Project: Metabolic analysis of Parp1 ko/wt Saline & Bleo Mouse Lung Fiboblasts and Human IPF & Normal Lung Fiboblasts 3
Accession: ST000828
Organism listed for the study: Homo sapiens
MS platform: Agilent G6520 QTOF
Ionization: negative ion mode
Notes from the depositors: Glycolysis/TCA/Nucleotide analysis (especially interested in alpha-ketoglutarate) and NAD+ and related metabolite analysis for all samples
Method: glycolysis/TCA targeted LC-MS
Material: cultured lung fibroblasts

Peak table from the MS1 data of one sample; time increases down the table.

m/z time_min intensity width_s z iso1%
372.302 1.66 7.9e2 7 - -
968.991 1.66 6.5e2 20 - -
152.932 1.67 8.3e2 14 - -
317.092 1.67 5.8e2 7 - -
437.298 1.69 1.1e3 8 - -
305.017 1.69 1.1e3 13 - -
461.342 1.69 5.0e2 7 - -
994.027 1.70 8.4e2 27 - -
157.084 1.70 6.6e2 8 - -
262.062 1.70 5.0e2 5 - -
177.039 1.72 1.0e3 23 - -
225.077 1.72 6.3e2 6 - -
299.004 1.72 5.6e2 7 - -
192.956 1.74 6.5e2 10 - -
1080.006 1.74 6.2e2 30 - -
269.247 1.74 6.1e2 8 - -
388.130 1.75 9.7e2 16 - -
195.034 1.77 6.8e2 11 - -
1031.014 1.79 1.1e3 53 - -
276.048 1.79 8.5e2 10 - -
174.953 1.79 7.6e2 11 - -
329.090 1.80 1.0e3 6 - -
325.020 1.80 9.9e2 9 - -
423.095 1.80 8.9e2 12 - -
347.086 1.80 7.5e2 12 - -
211.062 1.80 7.2e2 8 - -
262.058 1.80 6.5e2 10 - -
339.031 1.80 6.2e2 13 - -
486.249 1.80 5.7e2 18 - -
255.823 1.80 5.5e2 12 - -
219.843 1.80 5.0e2 13 - -
501.257 1.80 4.9e2 11 - -
210.930 1.82 1.1e3 17 - -
487.281 1.82 1.0e3 10 - -
209.071 1.82 7.2e2 33 - -
232.923 1.82 6.8e2 9 - -
503.268 1.82 5.7e2 5 - -
489.278 1.82 5.6e2 11 - -
317.090 1.82 5.4e2 13 - -
277.051 1.82 5.1e2 20 - -
250.040 1.84 8.2e2 24 - -
472.249 1.84 7.3e2 19 - -
262.063 1.84 6.5e2 8 - -
515.284 1.84 6.1e2 13 - -
158.081 1.84 5.5e2 20 - -
132.995 1.84 5.4e2 11 - -
132.866 1.84 5.1e2 10 - -
661.368 1.85 7.4e2 24 - -
197.806 1.87 1.0e3 29 - -
573.491 1.87 9.9e2 10 - -
635.352 1.87 7.2e2 8 - -
199.803 1.87 6.0e2 24 - -
607.382 1.87 5.5e2 20 - -
162.837 1.87 5.4e2 15 - -
439.299 1.90 8.7e2 19 - -
629.556 1.90 7.6e2 21 - -
663.362 1.90 6.4e2 8 - -
421.157 1.92 9.9e2 18 - -
703.561 1.92 9.1e2 17 1 57
173.957 1.92 5.9e2 37 - -
130.086 1.95 7.7e2 35 - -
628.557 1.97 7.0e2 9 - -
195.810 1.99 9.3e2 27 - -
684.597 1.99 6.6e2 17 - -
882.027 1.99 5.2e2 27 - -
433.298 2.00 5.4e2 12 - -
136.930 2.02 9.0e2 8 - -
727.597 2.02 8.4e2 10 - -
728.610 2.02 5.7e2 15 - -
487.290 2.02 5.3e2 7 - -
624.568 2.04 9.4e2 11 - -
683.584 2.04 6.7e2 21 - -
235.178 2.04 5.4e2 8 - -
462.349 2.04 4.9e2 21 - -
470.254 2.05 8.7e2 29 - -
389.289 2.05 7.2e2 30 - -
281.248 2.07 1.1e3 35 - -
595.540 2.07 8.7e2 28 1 54
305.019 2.07 6.5e2 11 - -
563.552 2.07 5.3e2 20 - -
253.084 2.09 1.0e3 4 - -
351.233 2.09 7.7e2 15 - -
585.339 2.09 7.4e2 30 - -
192.956 2.09 5.1e2 7 - -
142.020 2.10 6.8e2 19 - -
573.490 2.10 5.9e2 10 - -
351.228 2.12 8.1e2 18 - -
136.933 2.12 8.0e2 17 - -
367.339 2.12 7.0e2 25 - -
221.154 2.14 9.3e2 26 - -
243.179 2.14 9.2e2 22 - -
982.297 2.14 5.7e2 9 - -
338.328 2.14 5.6e2 14 - -
186.973 2.15 8.3e2 22 - -
727.594 2.15 7.3e2 6 - -
179.054 2.17 1.0e3 21 - -
340.994 2.17 5.8e2 13 - -
308.295 2.17 5.6e2 10 - -
380.997 2.17 5.3e2 10 - -
199.169 2.19 1.0e3 28 - -
373.304 2.19 5.5e2 23 - -
116.072 2.19 5.3e2 30 - -
445.199 2.20 1.0e3 22 - -
253.215 2.20 8.3e2 19 - -
1008.001 2.20 7.7e2 27 - -
367.345 2.20 5.9e2 9 - -
226.026 2.22 1.0e3 21 - -
412.338 2.22 6.9e2 19 - -
362.289 2.22 5.7e2 30 - -
300.041 2.22 5.0e2 19 - -
350.304 2.22 5.0e2 11 - -
367.223 2.22 4.9e2 12 - -
123.011 2.24 1.1e3 14 - -
357.931 2.25 6.0e2 15 - -
412.344 2.25 5.6e2 9 - -
279.234 2.25 5.1e2 9 - -
92.024 2.27 8.1e2 20 - -
113.022 2.27 6.4e2 15 - -
130.089 2.27 5.9e2 8 - -
398.327 2.27 5.7e2 23 - -
651.601 2.28 7.1e2 30 - -
386.820 2.28 5.4e2 23 - -
158.125 2.30 7.6e2 33 - -
168.038 2.30 7.2e2 16 - -
317.078 2.30 5.9e2 19 - -
243.056 2.30 5.8e2 9 - -
176.987 2.32 8.8e2 22 - -
129.090 2.32 8.3e2 8 - -
347.009 2.32 7.4e2 9 - -
968.998 2.32 7.1e2 11 - -
305.015 2.32 6.9e2 11 - -
189.006 2.32 5.4e2 25 - -
429.004 2.32 4.9e2 6 - -
269.248 2.33 6.1e2 13 - -
115.040 2.33 5.4e2 6 - -
692.974 2.35 5.2e2 15 - -
600.534 2.37 5.0e2 11 - -
703.556 2.38 5.3e2 14 - -
659.536 2.40 4.9e2 6 - -
388.828 2.42 1.0e3 10 - -
582.954 2.42 6.9e2 11 - -
347.003 2.42 5.7e2 7 - -
305.006 2.42 5.1e2 7 - -
263.053 2.43 1.1e3 18 - -
151.049 2.43 9.3e2 14 - -
603.957 2.45 1.0e3 38 - -
858.977 2.45 8.8e2 19 - -
303.231 2.45 8.7e2 20 - -
756.983 2.45 7.4e2 10 - -
984.995 2.45 7.0e2 44 - -
94.924 2.45 6.4e2 41 - -
885.980 2.45 6.0e2 10 - -
423.152 2.45 5.5e2 11 - -
426.787 2.47 6.0e2 11 - -
395.277 2.47 5.7e2 5 - -
655.992 2.47 5.1e2 11 - -
828.989 2.48 1.1e3 33 - -
924.045 2.48 5.6e2 34 - -
386.833 2.48 5.5e2 7 - -
354.867 2.48 5.4e2 5 - -
136.973 2.48 5.2e2 8 - -
197.064 2.48 4.9e2 5 - -
593.977 2.50 1.1e3 21 - -
388.833 2.50 1.1e3 6 - -
840.004 2.50 8.2e2 16 - -
92.928 2.50 7.9e2 20 - -
469.943 2.50 6.9e2 40 - -
392.832 2.50 6.8e2 7 - -
422.794 2.52 7.6e2 12 - -
271.155 2.53 1.0e3 8 - -
340.242 2.53 1.0e3 5 - -
766.522 2.53 9.4e2 8 - -
114.932 2.53 8.4e2 7 - -
942.004 2.53 6.6e2 26 - -
713.493 2.53 5.9e2 10 - -
439.293 2.53 5.4e2 7 - -
699.474 2.53 5.0e2 10 - -
449.097 2.55 8.2e2 8 - -
469.948 2.55 6.9e2 7 - -
149.011 2.58 1.0e3 15 - -
166.042 2.58 8.0e2 5 - -
158.081 2.58 7.2e2 12 - -
130.088 2.58 6.2e2 12 - -
790.562 2.58 5.9e2 5 - -
748.518 2.60 6.3e2 11 - -
417.321 2.60 5.9e2 10 - -
112.984 2.60 5.4e2 24 - -
153.868 2.62 7.5e2 7 - -
195.813 2.62 6.7e2 9 - -
208.074 2.62 5.4e2 5 - -
1034.988 2.63 9.7e2 84 - -
1092.130 2.63 4.9e2 17 - -
978.975 2.65 9.8e2 76 - -
183.005 2.65 8.6e2 43 - -
113.021 2.65 8.1e2 16 - -
1005.010 2.65 7.8e2 22 - -
503.966 2.65 7.1e2 30 - -
963.002 2.65 6.8e2 14 - -
1010.023 2.65 6.8e2 44 - -
303.235 2.65 6.1e2 17 - -
952.018 2.65 5.8e2 25 - -
1036.061 2.65 5.5e2 17 - -
883.003 2.65 5.2e2 8 - -
387.006 2.65 4.9e2 13 - -
709.940 2.67 8.0e2 32 - -
1031.009 2.67 7.3e2 10 - -
340.991 2.67 6.0e2 19 - -
269.244 2.68 8.0e2 35 - -
265.147 2.70 5.7e2 23 - -
248.041 2.72 6.1e2 4 - -
242.172 2.73 8.8e2 7 - -
189.007 2.73 4.9e2 7 - -
311.170 2.75 6.6e2 14 - -
199.167 2.75 6.2e2 7 - -
989.019 2.75 5.0e2 23 - -
271.087 2.77 6.7e2 19 - -
314.075 2.77 5.7e2 9 - -
181.005 2.77 5.3e2 11 - -
248.045 2.78 9.7e2 6 - -
274.049 2.78 7.5e2 6 - -
185.152 2.78 6.0e2 29 - -
330.919 2.78 5.4e2 15 - -
174.992 2.80 9.7e2 19 - -
158.125 2.80 5.5e2 8 - -
195.903 2.82 5.2e2 39 - -
994.027 2.83 7.9e2 82 - -
195.810 2.83 6.8e2 32 - -
225.079 2.83 6.2e2 21 - -
286.101 2.83 5.6e2 9 - -
153.867 2.83 5.1e2 8 - -
181.000 2.83 4.9e2 12 - -
305.020 2.85 8.0e2 12 - -
897.025 2.85 6.9e2 7 - -
199.173 2.85 5.9e2 8 - -
177.037 2.85 5.7e2 8 - -
725.499 2.87 7.1e2 10 - -
1062.015 2.87 6.7e2 19 1 41
187.097 2.87 5.2e2 11 - -
171.101 2.88 1.1e3 49 - -
130.089 2.90 5.4e2 10 - -
409.310 2.91 1.0e3 21 - -
250.037 2.91 5.7e2 9 - -
258.918 2.93 8.9e2 20 - -
305.244 2.95 7.9e2 13 - -
265.145 2.96 8.9e2 10 - -
298.999 2.96 7.9e2 12 - -
757.975 2.96 5.7e2 21 - -
724.989 2.96 5.3e2 7 - -
305.018 2.98 7.9e2 8 - -
1034.997 2.98 7.9e2 8 - -
150.935 3.00 8.5e2 11 - -
347.012 3.00 7.2e2 14 - -
984.989 3.00 6.1e2 9 - -
130.086 3.00 5.8e2 13 - -
303.232 3.00 5.5e2 20 - -
305.075 3.01 8.2e2 12 - -
968.991 3.01 5.4e2 8 - -
174.953 3.03 6.9e2 16 - -
138.021 3.03 5.9e2 30 - -
725.513 3.05 5.6e2 22 1 69
724.484 3.08 6.8e2 32 - -
151.051 3.10 7.1e2 8 - -
330.914 3.10 5.4e2 12 - -
258.922 3.11 8.1e2 5 - -
174.988 3.11 7.9e2 9 - -
299.006 3.11 7.9e2 13 - -
305.022 3.11 7.5e2 5 - -
158.081 3.11 6.7e2 27 - -
286.105 3.11 6.6e2 12 - -
187.095 3.11 5.1e2 14 - -
345.087 3.13 1.0e3 32 - -
195.031 3.13 6.6e2 20 - -
265.145 3.13 6.5e2 5 - -
249.975 3.13 5.1e2 34 - -
316.061 3.15 8.4e2 27 - -
158.125 3.15 5.7e2 10 - -
417.072 3.16 8.4e2 36 - -
116.073 3.16 6.6e2 37 - -
209.069 3.16 6.4e2 42 - -
726.499 3.16 6.3e2 9 - -
449.093 3.16 4.9e2 8 - -
242.216 3.16 4.9e2 20 - -
413.231 3.18 7.8e2 9 - -
213.185 3.18 5.9e2 7 - -
176.989 3.21 9.1e2 15 - -
199.168 3.21 8.1e2 5 - -
174.990 3.21 7.6e2 21 - -
138.017 3.21 5.3e2 13 - -
984.992 3.21 5.3e2 18 - -
1009.009 3.21 5.2e2 17 - -
653.301 3.23 8.4e2 10 - -
347.006 3.23 8.4e2 9 - -
250.041 3.23 6.6e2 15 - -
235.181 3.25 8.7e2 20 - -
316.064 3.25 5.6e2 12 - -
692.971 3.25 5.0e2 8 - -
210.930 3.26 7.8e2 34 - -
298.999 3.28 6.5e2 15 - -
479.187 3.28 5.1e2 8 - -
726.511 3.28 5.0e2 20 - -
413.236 3.28 4.9e2 13 - -
725.501 3.33 7.8e2 29 - -
181.004 3.33 5.2e2 10 - -
262.060 3.35 8.0e2 48 - -
345.089 3.38 1.1e3 19 - -
305.017 3.38 1.1e3 19 - -
969.000 3.38 6.5e2 35 - -
271.085 3.38 6.2e2 24 - -
303.232 3.38 5.8e2 12 - -
329.088 3.38 5.0e2 27 - -
192.958 3.40 5.6e2 59 - -
225.081 3.40 5.5e2 14 - -
258.917 3.41 8.6e2 13 - -
134.998 3.41 4.9e2 21 - -
423.091 3.45 6.3e2 25 - -
276.049 3.45 5.9e2 17 - -
187.096 3.46 6.2e2 26 - -
112.983 3.46 5.5e2 11 - -
199.170 3.49 7.5e2 25 - -
258.922 3.49 7.2e2 6 - -
195.812 3.49 6.0e2 9 - -
279.229 3.49 5.6e2 24 - -
723.484 3.51 6.3e2 19 - -
984.996 3.51 5.9e2 17 - -
279.162 3.51 5.7e2 12 - -
286.100 3.53 6.7e2 7 - -
299.002 3.54 8.8e2 12 - -
223.020 3.56 7.7e2 35 - -
367.356 3.56 5.0e2 13 - -
242.176 3.58 9.0e2 25 - -
276.052 3.59 5.6e2 5 - -
449.099 3.59 5.5e2 40 - -
258.918 3.61 9.3e2 13 - -
286.104 3.61 7.1e2 26 - -
185.151 3.61 4.9e2 4 - -
435.083 3.63 7.9e2 51 - -
195.809 3.63 6.5e2 47 - -
316.067 3.63 5.6e2 10 - -
113.022 3.63 5.2e2 17 - -
347.087 3.64 5.8e2 17 - -
176.989 3.66 1.0e3 17 - -
225.078 3.66 7.2e2 14 - -
197.806 3.66 6.2e2 40 - -
138.021 3.66 5.1e2 14 - -
711.477 3.68 5.4e2 5 - -
116.073 3.69 5.1e2 57 - -
347.011 3.71 6.6e2 63 - -
211.063 3.71 6.4e2 11 - -
724.485 3.71 6.2e2 23 - -
305.247 3.73 1.1e3 12 - -
305.018 3.73 1.1e3 23 - -
1031.016 3.73 1.0e3 58 - -
603.959 3.73 9.2e2 87 - -
151.050 3.73 9.0e2 18 - -
593.977 3.73 7.4e2 43 - -
1006.980 3.73 6.8e2 10 - -
1005.010 3.73 6.4e2 12 - -
265.006 3.73 6.1e2 7 - -
840.005 3.73 5.2e2 18 - -
606.999 3.73 5.1e2 17 - -
868.005 3.73 4.9e2 12 - -
269.242 3.74 9.5e2 15 - -
269.247 3.76 8.5e2 29 - -
303.229 3.76 6.2e2 13 - -
242.216 3.76 5.4e2 28 - -
339.326 3.78 8.8e2 11 - -
158.082 3.78 6.9e2 30 - -
117.018 3.78 6.6e2 23 - -
197.809 3.78 5.8e2 9 - -
340.997 3.81 6.6e2 13 - -
157.083 3.81 5.1e2 9 - -
297.149 3.84 9.1e2 6 - -
725.999 3.84 4.9e2 9 2 104
271.087 3.86 7.7e2 21 - -
211.067 3.86 6.8e2 16 - -
279.231 3.86 6.4e2 34 - -
242.176 3.86 6.2e2 10 - -
258.918 3.88 9.0e2 7 - -
183.004 3.88 7.8e2 9 - -
960.977 3.88 5.2e2 5 - -
984.993 3.88 4.9e2 9 - -
209.068 3.91 7.3e2 76 - -
423.091 3.91 7.2e2 36 - -
249.973 3.91 7.0e2 18 - -
757.980 3.93 8.6e2 120 - -
223.024 3.93 6.0e2 13 - -
201.036 3.93 5.3e2 10 - -
1036.058 3.93 5.0e2 38 - -
297.155 3.94 7.5e2 8 - -
134.045 3.94 7.2e2 9 - -
293.178 3.94 6.8e2 12 - -
449.097 3.94 5.6e2 26 - -
181.008 3.96 5.2e2 17 - -
316.063 3.98 8.7e2 33 - -
286.101 3.98 6.7e2 18 - -
158.124 3.98 6.1e2 49 - -
388.130 3.98 6.0e2 27 - -
195.906 3.98 5.4e2 14 - -
435.081 3.99 8.7e2 22 - -
225.079 3.99 7.1e2 11 - -
